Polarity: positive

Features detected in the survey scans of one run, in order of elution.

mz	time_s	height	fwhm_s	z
596.483	954	5.5e1	6	-
217.105	954	4.5e1	22	-
424.371	955	1.3e2	9	-
676.651	955	1.3e2	15	-
609.600	955	1.2e2	9	-
545.475	955	1.2e2	8	-
658.492	955	1.2e2	7	-
672.613	955	1.1e2	4	1
700.647	955	7.7e1	4	-
597.593	955	7.0e1	3	-
472.374	955	4.8e1	7	-
732.701	955	3.6e1	4	-
642.559	955	1.5e2	12	-
542.435	955	1.5e2	16	-
438.388	955	1.5e2	31	-
487.373	955	1.1e2	5	-
453.404	955	9.9e1	27	-
366.314	955	9.8e1	36	-
473.358	955	9.6e1	11	-
503.420	955	9.5e1	5	-
357.259	955	8.8e1	5	-
542.543	955	8.2e1	4	-
663.644	955	7.9e1	9	-
696.613	955	5.7e1	7	-
458.352	955	5.6e1	16	-
503.414	956	1.1e2	4	-
517.440	956	1.1e2	15	-
411.357	956	8.2e1	18	-
584.599	956	6.5e1	9	-
747.560	956	5.5e1	7	-
368.311	956	4.9e1	2	-
577.376	956	3.8e1	5	-
479.422	956	1.2e2	14	-
505.442	956	1.2e2	17	-
702.529	956	1.1e2	4	-
684.600	956	9.5e1	12	-
459.346	956	8.8e1	3	-
643.576	956	8.6e1	9	-
422.361	956	8.6e1	10	-
624.528	956	7.7e1	5	-
616.440	956	7.5e1	3	-
141.985	956	7.4e1	8	-
397.336	956	5.9e1	4	-
751.504	956	5.2e1	8	-
660.485	956	4.7e1	5	-
543.441	957	9.9e1	5	-
677.651	957	6.7e1	5	-
716.684	957	5.8e1	9	-
619.437	957	5.1e1	6	-
921.697	957	3.5e1	4	-
589.538	957	1.5e2	4	-
666.669	957	7.5e1	6	-
651.648	957	7.2e1	8	-
597.609	957	7.1e1	4	-
442.436	957	5.8e1	5	-
429.310	957	5.8e1	8	-
393.312	957	5.1e1	6	-
584.489	958	1.5e2	23	1
626.554	958	1.4e2	8	-
481.444	958	1.2e2	8	-
467.420	958	1.1e2	13	-
451.387	958	9.7e1	7	-
528.539	958	8.4e1	15	-
654.573	958	7.8e1	3	-
542.556	958	7.2e1	3	-
500.504	958	7.1e1	8	-
415.299	958	6.9e1	6	-
273.167	958	6.5e1	19	-
336.282	958	4.5e1	6	-
441.350	958	1.0e2	6	-
462.394	958	9.3e1	9	-
461.379	958	9.2e1	7	-
611.502	958	5.9e1	6	-
716.539	958	5.7e1	7	-
687.633	958	5.0e1	6	-
681.580	958	4.6e1	3	-
557.454	959	1.1e2	6	-
627.547	959	8.8e1	17	-
629.558	959	8.0e1	4	-
704.675	959	6.3e1	9	-
665.652	959	5.7e1	4	-
744.561	959	4.5e1	4	-
322.294	959	3.7e1	6	-
619.581	959	1.3e2	19	-
613.525	959	1.0e2	10	-
657.562	959	8.5e1	5	-
554.432	959	6.5e1	4	-
555.554	960	1.4e2	38	-
612.520	960	1.3e2	9	-
674.638	960	1.2e2	30	-
465.404	960	1.2e2	11	-
527.419	960	1.1e2	15	-
599.503	960	1.1e2	6	-
649.623	960	8.4e1	6	-
461.369	960	8.2e1	13	-
639.643	960	7.3e1	5	-
540.428	960	7.3e1	3	-
663.446	960	5.7e1	8	-
354.287	960	5.6e1	15	-
367.309	960	5.3e1	14	-
533.468	960	1.4e2	39	-
424.363	960	1.3e2	6	-
676.641	960	1.2e2	6	-
647.610	960	9.7e1	11	-
706.693	960	7.3e1	7	-
365.286	960	6.2e1	23	-
920.681	960	5.5e1	10	-
431.325	960	4.6e1	4	-
349.290	960	4.3e1	5	-
142.992	960	4.2e1	7	-
490.424	961	1.4e2	11	-
690.660	961	9.3e1	17	-
456.448	961	8.5e1	5	-
442.427	961	5.3e1	6	-
355.296	961	5.1e1	6	-
681.425	961	5.0e1	5	-
428.415	961	4.7e1	5	-
145.958	961	4.2e1	9	-
679.676	961	3.8e1	5	-
650.634	962	1.5e2	48	-
519.451	962	1.3e2	4	-
664.641	962	1.2e2	7	-
543.450	962	1.1e2	6	-
658.486	962	1.1e2	5	-
491.426	962	1.1e2	54	-
686.628	962	9.8e1	18	-
377.298	962	7.4e1	12	-
700.639	962	7.3e1	3	-
702.671	962	5.7e1	6	-
352.299	962	5.4e1	5	-
720.703	962	4.7e1	5	-
472.367	962	4.3e1	3	-
609.591	962	1.2e2	19	-
621.594	962	1.2e2	7	-
654.591	962	1.0e2	6	-
488.405	962	9.8e1	6	-
513.405	962	7.7e1	2	-
630.463	962	4.1e1	5	-
467.338	962	4.0e1	6	-
293.284	962	3.3e1	3	-
438.384	963	1.5e2	17	-
426.392	963	1.4e2	10	-
619.584	963	1.3e2	4	-
571.463	963	1.3e2	9	-
487.368	963	1.0e2	7	-
698.609	963	9.8e1	9	-
379.303	963	9.4e1	8	-
652.651	963	9.4e1	4	-
448.375	963	8.4e1	23	-
421.344	963	8.0e1	14	-
408.353	963	7.5e1	8	-
486.387	963	7.1e1	5	-
669.576	963	6.6e1	7	-
313.237	963	5.4e1	12	-
217.108	963	5.3e1	4	-
485.481	963	5.1e1	14	-
678.229	963	4.1e1	9	-
607.584	963	1.4e2	14	-
380.326	963	7.6e1	9	-
555.443	963	6.0e1	5	-
511.384	963	5.6e1	9	-
446.366	963	5.3e1	5	-
740.662	963	4.4e1	3	-
402.288	963	4.2e1	6	-
682.610	964	8.4e1	3	-
675.644	964	7.0e1	13	-
354.282	964	6.1e1	6	-
412.385	964	5.5e1	3	-
673.639	964	4.3e1	4	-
398.366	964	4.1e1	4	-
382.336	964	3.8e1	5	-
458.456	964	3.6e1	6	-
587.518	964	1.2e2	6	-
672.626	964	1.0e2	5	-
435.363	964	9.6e1	8	-
597.600	964	9.4e1	20	-
688.649	964	9.4e1	22	-
686.635	964	8.4e1	5	-
273.166	964	7.5e1	5	-
707.485	964	6.4e1	5	-
705.674	964	5.4e1	8	-
533.352	964	4.9e1	4	-
577.385	964	4.5e1	3	-
717.548	964	4.3e1	5	-
610.168	964	3.5e1	4	-
617.566	965	1.2e2	21	-
502.422	965	1.1e2	4	-
702.525	965	1.1e2	7	-
433.345	965	8.3e1	22	-
655.566	965	7.3e1	8	-
649.630	965	7.2e1	3	-
367.310	965	5.3e1	3	-
341.280	965	3.8e1	6	-
453.401	965	1.0e2	17	-
459.342	965	9.9e1	11	-
408.356	965	8.9e1	7	-
468.372	965	8.7e1	8	-
542.553	965	8.1e1	12	-
460.375	965	8.1e1	5	-
434.365	965	7.0e1	16	-
696.625	965	5.4e1	6	-
393.315	965	5.1e1	4	-
659.612	965	4.9e1	2	-
352.303	965	4.6e1	2	-
656.567	966	1.4e2	4	-
424.365	966	1.4e2	21	-
481.439	966	1.2e2	20	-
654.579	966	9.8e1	9	-
435.359	966	9.6e1	70	-
540.430	966	8.1e1	3	-
665.655	966	5.2e1	2	-
371.286	966	4.7e1	5	-
621.409	966	4.3e1	3	-
723.441	966	4.1e1	4	-
422.365	966	8.5e1	21	-
672.504	966	6.8e1	4	-
659.508	966	6.6e1	4	-
394.336	966	6.0e1	6	-
477.410	967	1.0e2	5	-
686.517	967	1.0e2	4	-
441.355	967	9.7e1	5	-
469.443	967	8.1e1	7	-
716.685	967	6.1e1	9	-
688.509	967	5.5e1	5	-
384.346	967	4.2e1	10	-
369.314	967	4.1e1	4	-
662.634	967	1.5e2	35	-
530.451	967	1.5e2	17	-
596.599	967	1.5e2	3	-
542.439	967	1.5e2	3	-
612.528	967	1.4e2	5	-
644.595	967	1.2e2	4	-
670.589	967	1.2e2	4	-
676.650	967	1.0e2	5	-
664.653	967	1.0e2	9	-
702.515	967	9.7e1	4	-
712.618	967	9.0e1	12	-
397.335	967	6.1e1	7	-
284.292	967	5.5e1	9	-
716.527	967	4.7e1	4	-
642.571	968	1.5e2	10	-
449.373	968	1.1e2	53	-
668.608	968	9.9e1	11	-
425.368	968	9.4e1	10	-
499.489	968	7.8e1	6	-
469.353	968	7.2e1	6	-
457.346	968	6.3e1	17	-
431.326	968	4.8e1	9	-
402.297	968	4.8e1	5	-
282.273	968	3.7e1	8	-
470.348	968	3.7e1	4	-
464.411	968	1.3e2	24	-
462.392	968	1.0e2	16	-
475.390	968	1.0e2	27	-
651.641	968	8.1e1	10	-
380.319	968	7.8e1	21	-
746.539	968	7.6e1	9	-
352.296	968	4.8e1	5	-
381.320	968	4.6e1	4	-
398.360	968	3.9e1	3	-
112.519	968	3.9e1	7	-
587.503	969	1.2e2	8	-
615.552	969	9.3e1	3	-
690.664	969	8.5e1	8	-
643.582	969	8.1e1	6	-
499.388	969	8.0e1	5	-
514.523	969	6.2e1	13	-
471.359	969	5.4e1	3	-
663.447	969	4.8e1	2	-
630.453	969	4.7e1	3	-
406.338	969	4.6e1	10	-
395.338	969	3.5e1	12	-
478.425	969	1.5e2	43	-
445.321	969	1.5e2	13	-
624.619	969	1.4e2	8	-
638.636	969	1.3e2	30	1
672.608	969	1.3e2	4	-
516.438	969	1.2e2	27	-
483.455	969	1.0e2	4	-
569.458	969	7.1e1	6	-
677.654	969	6.5e1	6	-
355.295	969	6.3e1	6	-
186.983	969	6.1e1	23	-
486.385	969	6.1e1	4	-
353.287	969	5.8e1	19	-
498.388	970	1.3e2	16	-
477.402	970	1.2e2	47	-
668.594	970	9.6e1	7	-
700.639	970	7.7e1	4	-
674.493	970	5.0e1	4	-
725.616	970	4.8e1	5	-
733.541	970	3.9e1	5	-
741.432	970	3.7e1	7	-
479.419	970	1.1e2	7	-
473.364	970	9.8e1	13	-
661.623	970	8.5e1	6	-
597.490	970	7.7e1	4	-
669.576	970	6.7e1	7	-
730.697	970	4.4e1	7	-
471.462	970	4.0e1	17	-
195.124	970	3.8e1	18	-
751.493	970	3.5e1	5	-
685.506	971	1.5e2	5	-
644.589	971	1.5e2	12	-
512.401	971	1.3e2	20	-
447.352	971	1.2e2	5	-
465.331	971	1.1e2	7	-
674.643	971	1.0e2	4	-
649.618	971	9.9e1	8	-
543.448	971	9.3e1	5	-
501.400	971	8.6e1	15	-
367.298	971	6.6e1	7	-
455.427	971	6.0e1	6	-
461.260	971	5.8e1	5	-
691.661	971	5.7e1	6	-
322.295	971	3.8e1	6	-
341.276	971	3.7e1	3	-
410.348	971	1.5e2	57	-
670.602	971	1.1e2	5	-
623.610	971	1.1e2	23	-
647.615	971	9.3e1	3	-
703.526	971	7.1e1	14	-
540.429	971	7.1e1	5	-
663.640	971	6.8e1	20	-
319.295	971	6.0e1	4	-
555.428	971	5.2e1	5	-
688.511	971	5.1e1	4	-
414.390	971	4.4e1	4	-
569.566	972	1.1e2	5	-
652.650	972	1.0e2	7	-
488.405	972	9.4e1	10	-
601.532	972	9.3e1	4	-
439.389	972	7.6e1	5	-
716.674	972	5.4e1	5	-
472.371	972	5.3e1	8	-
352.301	972	4.7e1	9	-
760.567	972	4.3e1	8	-
663.443	972	4.3e1	4	-
476.409	972	1.1e2	8	-
678.662	972	9.7e1	27	1
533.360	972	6.4e1	4	-
472.378	972	5.5e1	4	-
504.442	973	1.5e2	25	-
619.577	973	1.4e2	15	-
441.368	973	1.2e2	8	-
599.505	973	1.0e2	3	-
459.349	973	1.0e2	9	-
657.559	973	9.9e1	4	-
661.629	973	8.0e1	8	-
489.334	973	7.8e1	4	-
411.360	973	7.8e1	4	-
611.493	973	7.6e1	5	-
659.492	973	6.3e1	7	-
313.232	973	5.9e1	10	-
625.626	973	5.9e1	5	-
409.348	973	5.4e1	5	-
393.320	973	5.2e1	6	-
284.911	973	4.7e1	14	-
642.564	973	1.4e2	10	-
601.520	973	1.3e2	7	-
633.582	973	1.2e2	7	-
497.475	973	1.2e2	11	-
702.523	973	1.1e2	3	-
437.373	973	1.0e2	44	-
573.501	973	1.0e2	7	-
527.524	973	8.9e1	6	-
541.429	973	8.4e1	12	-
570.582	973	7.5e1	14	-
433.348	973	7.4e1	6	-
397.334	973	6.7e1	6	-
243.884	973	5.9e1	9	-
630.459	973	5.3e1	7	-
737.608	973	3.8e1	4	-
436.375	974	1.1e2	16	-
668.584	974	8.9e1	5	-
714.668	974	4.9e1	11	-
461.269	974	4.7e1	6	-
754.646	974	4.3e1	8	-
738.660	974	4.0e1	3	-
406.332	974	3.9e1	5	-
341.280	974	3.5e1	6	-
526.424	974	1.6e2	5	-
424.371	974	1.2e2	6	-
487.375	974	1.2e2	15	-
447.358	974	1.0e2	9	-
637.618	974	9.1e1	7	-
394.341	974	7.3e1	8	-
354.294	974	6.8e1	4	-
680.685	974	5.9e1	4	-
531.373	974	5.3e1	4	-
444.340	974	5.2e1	11	-
713.611	974	4.9e1	4	-
349.284	974	4.9e1	14	-
706.696	974	4.7e1	5	-
689.657	974	4.6e1	7	-
402.291	974	4.5e1	10	-
617.556	975	1.4e2	10	-
595.585	975	1.4e2	11	-
495.455	975	1.2e2	38	-
569.571	975	1.1e2	6	-
